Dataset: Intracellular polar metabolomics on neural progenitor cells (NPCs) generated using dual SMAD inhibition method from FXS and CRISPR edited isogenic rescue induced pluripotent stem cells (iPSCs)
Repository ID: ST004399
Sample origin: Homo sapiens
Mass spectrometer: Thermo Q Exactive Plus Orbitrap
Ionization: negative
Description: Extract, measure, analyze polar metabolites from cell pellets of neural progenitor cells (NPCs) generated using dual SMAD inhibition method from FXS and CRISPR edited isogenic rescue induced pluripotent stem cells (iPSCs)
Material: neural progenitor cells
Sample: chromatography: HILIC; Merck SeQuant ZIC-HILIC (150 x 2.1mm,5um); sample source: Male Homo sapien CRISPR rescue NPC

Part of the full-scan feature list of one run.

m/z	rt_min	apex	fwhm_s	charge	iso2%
146.045	12.55	3.9e5	30	-	-
209.009	12.55	1.7e5	14	-	-
165.018	12.55	1.5e5	27	-	-
133.997	12.55	9.7e4	84	-	-
137.531	12.55	9.5e4	12	-	-
302.045	12.55	4.5e5	6	-	-
419.988	12.55	2.4e5	12	1	-
501.017	12.57	1.2e5	17	-	-
423.040	12.57	1.2e5	16	-	-
502.014	12.58	5.1e5	16	1	-
133.050	12.60	5.2e5	78	-	-
579.992	12.60	1.3e5	18	-	-
458.007	12.60	1.3e5	18	-	-
94.976	12.67	1.5e5	9	-	-
234.914	12.67	1.4e5	16	-	-
252.924	12.67	1.3e5	17	-	-
339.200	12.67	2.2e5	183	1	-
312.172	12.69	9.6e4	189	1	-
325.185	12.72	4.7e5	179	1	5
134.041	12.72	2.8e5	16	-	-
485.135	12.72	8.7e4	23	-	-
311.169	12.72	5.3e5	184	-	-
297.153	12.72	2.0e5	175	1	-
172.949	12.74	1.2e5	9	-	-
132.041	12.74	1.2e5	172	-	-
411.090	12.74	1.1e5	188	-	-
210.931	12.77	2.5e5	180	-	-
371.869	12.77	8.4e4	179	-	-
208.934	12.81	5.7e5	189	-	-
134.071	12.81	1.0e5	13	-	-
286.912	12.82	2.8e5	176	-	-
178.061	12.84	9.5e4	23	-	-
134.062	12.84	9.0e4	12	-	-
134.096	12.84	8.5e4	25	-	-
140.045	12.84	8.3e4	13	-	-
74.992	12.86	4.9e5	88	-	-
134.041	12.86	3.0e5	10	-	-
94.976	12.89	1.6e5	19	-	-
172.950	12.89	1.2e5	13	-	-
149.035	12.91	1.0e5	13	-	-
306.077	12.98	4.8e5	48	1	-
233.924	12.99	5.1e5	177	1	-
192.087	13.01	7.3e5	97	-	-
131.082	13.01	6.9e5	20	-	-
155.946	13.01	6.3e5	189	-	-
94.992	13.01	4.2e5	20	-	-
134.051	13.01	3.2e5	100	-	-
195.085	13.01	8.7e4	20	-	-
234.921	13.03	3.4e5	176	-	-
174.961	13.03	2.5e5	190	-	-
134.042	13.05	2.8e5	7	-	-
196.902	13.05	8.7e4	52	-	-
114.933	13.08	8.5e4	53	-	-
147.029	13.10	9.6e4	55	-	-
132.019	13.10	9.6e4	17	-	-
137.060	13.10	8.5e4	107	-	-
370.869	13.15	3.2e5	172	-	-
133.051	13.17	5.8e5	66	-	-
156.943	13.17	4.7e5	180	-	-
293.891	13.17	2.9e5	182	-	-
139.006	13.17	2.1e5	205	-	-
151.062	13.17	8.9e4	10	-	-
177.041	13.17	8.6e4	12	-	-
191.093	13.17	8.6e4	10	-	-
134.041	13.20	3.0e5	38	-	-
172.949	13.22	1.1e5	6	-	-
312.899	13.25	1.4e5	180	-	-
94.992	13.27	4.3e5	6	-	-
103.002	13.27	8.5e4	40	-	-
195.905	13.30	3.3e5	58	-	-
272.884	13.30	2.3e5	60	-	-
153.030	13.30	9.0e4	56	-	-
93.016	13.30	9.0e4	23	-	-
185.111	13.30	8.9e4	108	-	-
134.035	13.32	7.2e5	22	-	-
133.050	13.32	6.0e5	9	-	-
134.071	13.32	1.4e5	39	-	-
135.066	13.32	1.3e5	7	-	-
140.045	13.32	1.2e5	19	-	-
212.094	13.32	1.1e5	14	-	-
164.082	13.32	1.1e5	55	-	-
158.035	13.32	1.1e5	6	-	-
192.911	13.32	1.1e5	61	-	-
191.057	13.32	1.1e5	20	-	-
89.013	13.32	1.0e5	20	-	-
204.088	13.32	1.0e5	69	-	-
110.043	13.32	1.0e5	37	-	-
96.055	13.32	1.0e5	39	-	-
98.035	13.32	1.0e5	17	-	-
165.040	13.32	1.0e5	82	-	-
213.078	13.32	9.1e4	40	-	-
191.093	13.32	9.1e4	39	-	-
146.054	13.32	8.8e4	19	-	-
151.061	13.32	8.5e4	9	-	-
134.051	13.37	3.1e5	61	-	-
311.902	13.37	2.3e5	180	-	-
288.909	13.40	1.3e5	154	-	-
237.091	13.42	2.0e5	3	-	-
133.051	13.44	6.0e5	9	-	-
94.976	13.44	1.5e5	32	-	-
177.041	13.44	9.0e4	32	-	-
134.035	13.46	6.5e5	14	-	-
151.061	13.46	1.1e5	13	-	-
165.077	13.46	9.3e4	66	-	-
185.046	13.46	8.9e4	46	-	-
112.936	13.51	8.1e5	13	-	-
74.992	13.51	4.1e5	7	-	-
133.051	13.54	6.8e5	6	-	-
172.949	13.54	1.2e5	27	-	-
190.061	13.54	8.4e4	14	-	-
135.066	13.56	1.1e5	32	-	-
133.050	13.61	6.2e5	7	-	-
94.992	13.61	4.8e5	20	-	-
134.042	13.61	2.9e5	9	-	-
134.041	13.61	2.7e5	23	-	-
74.992	13.63	4.5e5	9	-	-
170.081	13.63	9.0e4	205	-	-
133.996	13.63	8.4e4	17	-	-
133.050	13.70	6.3e5	12	-	-
156.056	13.70	1.1e5	53	-	-
203.093	13.70	9.0e4	30	-	-
94.992	13.73	5.0e5	7	-	-
94.976	13.73	1.4e5	14	-	-
147.030	13.73	1.2e5	16	-	-
89.013	13.73	1.2e5	32	-	-
134.041	13.78	2.8e5	12	-	-
172.949	13.78	1.0e5	22	-	-
74.992	13.80	4.3e5	6	-	-
172.951	13.82	1.0e5	10	-	-
133.050	13.85	5.5e5	14	-	-
76.003	13.85	9.0e4	16	-	-
134.035	13.87	5.3e5	19	-	-
134.041	13.87	2.4e5	9	-	-
95.012	13.87	1.8e5	84	-	-
158.035	13.87	8.8e4	14	-	-
152.001	13.92	8.4e4	13	-	-
133.996	13.94	8.4e4	7	-	-
135.019	13.97	1.1e5	56	-	-
133.051	13.99	5.5e5	9	1	-
74.992	13.99	4.9e5	52	-	-
134.051	13.99	2.8e5	14	-	-
133.996	14.04	8.8e4	27	-	-
133.050	14.06	7.0e5	12	-	-
134.041	14.06	2.8e5	14	-	-
156.056	14.06	1.3e5	9	-	-
134.071	14.06	1.2e5	12	-	-
96.055	14.06	1.2e5	118	-	-
137.046	14.06	1.2e5	10	-	-
199.073	14.06	9.7e4	9	-	-
155.035	14.06	9.0e4	23	-	-
172.051	14.06	8.5e4	13	-	-
294.888	14.14	2.2e5	182	-	-
134.041	14.16	2.8e5	16	-	-
134.030	14.16	1.1e5	12	-	-
134.062	14.16	9.9e4	6	-	-
94.976	14.19	1.4e5	6	-	-
172.949	14.21	1.1e5	14	-	-
134.051	14.23	2.8e5	17	-	-
94.976	14.23	1.3e5	17	-	-
94.992	14.26	6.4e5	6	-	-
133.051	14.26	6.1e5	12	-	-
134.041	14.31	2.6e5	10	-	-
156.056	14.33	8.5e4	20	-	-
94.003	14.38	1.7e5	13	-	-
98.035	14.38	9.0e4	19	-	-
134.041	14.43	2.9e5	17	-	-
94.976	14.45	1.4e5	13	-	-
165.077	14.50	9.5e4	26	-	-
133.997	14.50	8.6e4	6	-	-
172.950	14.52	1.0e5	27	-	-
99.925	14.55	9.7e4	27	-	-
76.003	14.55	8.8e4	6	-	-
137.060	14.59	8.9e4	94	-	-
133.996	14.62	8.9e4	14	-	-
134.035	14.69	7.1e5	84	-	-
133.051	14.69	6.6e5	13	1	-
93.008	14.69	4.8e5	89	-	-
116.024	14.69	2.4e5	114	-	-
147.030	14.69	1.6e5	12	-	-
89.013	14.69	1.3e5	14	-	-
212.094	14.69	1.3e5	91	-	-
158.035	14.69	1.2e5	16	-	-
135.019	14.69	1.2e5	39	-	-
156.056	14.69	1.1e5	38	-	-
172.051	14.69	1.0e5	13	-	-
199.073	14.69	9.8e4	10	-	-
162.030	14.69	9.7e4	52	-	-
139.003	14.69	8.6e4	154	-	-
137.046	14.69	8.5e4	38	-	-
155.045	14.71	8.6e4	51	-	-
133.050	14.76	7.2e5	7	-	-
207.051	14.76	8.4e4	16	-	-
123.901	14.79	1.4e5	82	-	-
133.051	14.81	5.7e5	7	-	-
134.051	14.83	3.2e5	71	-	-
104.024	14.88	1.1e5	9	-	-
172.950	14.91	9.9e4	45	-	-
133.051	14.93	6.0e5	6	1	-
105.935	15.00	1.3e5	94	-	-
94.982	15.03	1.4e5	25	-	-
